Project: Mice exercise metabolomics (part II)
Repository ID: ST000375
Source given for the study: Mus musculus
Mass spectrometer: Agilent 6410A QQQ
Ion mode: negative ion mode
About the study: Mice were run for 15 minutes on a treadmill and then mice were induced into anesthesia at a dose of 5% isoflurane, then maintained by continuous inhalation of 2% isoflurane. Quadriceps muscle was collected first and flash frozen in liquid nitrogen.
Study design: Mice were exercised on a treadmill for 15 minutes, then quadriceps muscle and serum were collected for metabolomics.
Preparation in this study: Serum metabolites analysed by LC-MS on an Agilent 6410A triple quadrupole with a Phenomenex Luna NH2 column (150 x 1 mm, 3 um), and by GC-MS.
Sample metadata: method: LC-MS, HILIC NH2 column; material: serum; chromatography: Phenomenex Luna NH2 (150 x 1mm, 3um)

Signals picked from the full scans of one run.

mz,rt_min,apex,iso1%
232.927,1.23,6.4e3,-
242.179,1.64,3.5e3,-
336.329,1.66,3.3e3,25
388.135,1.76,3.5e3,-
339.038,1.78,3.4e3,-
345.093,1.79,6.6e3,21
274.055,1.79,6.2e3,15
249.042,1.81,1.3e4,14
248.047,1.81,4.6e3,-
331.110,1.81,3.9e3,-
325.023,1.83,5.6e3,-
134.897,1.86,6.0e3,17
197.810,1.89,6.1e3,-
599.529,1.89,5.6e3,40
195.813,1.89,5.6e3,-
487.288,1.91,3.5e3,-
571.499,1.98,3.3e3,40
982.018,1.98,3.2e3,-
336.334,2.03,1.6e4,25
207.077,2.04,7.8e3,-
411.115,2.04,4.6e3,26
59.020,2.04,3.7e3,-
283.272,2.06,5.7e3,-
197.815,2.08,4.8e3,-
199.805,2.13,3.3e3,-
197.808,2.14,5.9e3,-
195.811,2.16,4.9e3,-
247.042,2.34,6.5e3,19
115.077,2.41,3.5e3,-
134.895,2.44,4.8e3,-
966.999,2.46,6.5e3,20
143.108,2.46,3.8e3,14
955.973,2.48,6.3e4,20
235.182,2.49,9.4e3,-
233.155,2.51,1.7e4,18
393.097,2.51,6.2e3,24
357.120,2.51,5.6e3,19
409.092,2.61,5.0e3,-
158.058,2.73,5.9e3,-
255.089,2.79,8.2e3,-
287.055,2.79,7.8e3,-
411.108,2.81,2.6e4,23
375.131,2.81,9.2e3,25
208.935,2.84,4.4e3,-
465.304,3.09,8.2e3,27
421.226,3.11,4.8e3,25
293.180,3.23,3.8e3,20
367.358,3.36,3.9e3,29
248.973,3.38,8.1e3,-
443.141,3.38,4.7e3,-
265.148,3.39,5.2e3,17
325.184,3.43,4.6e3,22
339.327,3.48,3.5e3,26
311.168,3.51,5.3e3,26
313.041,3.58,1.2e4,-
311.295,3.64,7.8e3,23
59.015,3.64,6.8e3,-
428.129,3.66,8.0e3,-
134.048,3.68,1.9e4,-
247.041,3.69,7.2e4,-
209.067,3.69,3.0e4,-
245.044,3.73,1.9e5,-
427.127,3.74,3.8e4,-
119.036,3.79,2.5e4,-
248.044,3.79,6.8e3,-
426.130,3.81,9.8e3,-
429.126,3.81,8.1e3,-
283.265,3.84,3.7e5,19
246.047,3.84,1.6e4,-
379.252,3.84,5.2e3,22
89.025,3.88,5.0e3,-
241.073,3.89,3.1e4,15
269.249,3.96,7.7e3,22
101.025,3.96,6.1e3,-
391.018,4.01,4.9e3,-
255.234,4.11,1.9e5,17
241.217,4.23,4.8e3,20
227.202,4.46,9.4e3,19
207.070,4.49,1.8e4,-
313.218,4.53,8.5e3,25
303.233,4.59,4.6e3,-
193.055,4.71,3.6e3,-
299.202,4.83,1.2e4,27
261.058,5.01,5.7e3,-
208.936,5.23,8.4e3,-
258.922,5.41,3.2e3,-
245.044,5.56,3.9e3,-
171.140,5.76,3.6e3,-
232.926,6.04,4.4e3,-
249.039,6.09,8.6e3,15
157.125,6.24,7.6e3,11
172.959,6.31,5.1e3,-
207.014,6.53,5.1e3,16
981.019,6.54,1.4e4,-
966.001,6.54,8.9e3,-
210.933,6.59,4.1e3,-
143.109,6.66,1.3e4,11
285.102,6.76,5.3e3,-
193.055,6.76,3.4e3,15
980.017,6.78,6.7e4,-
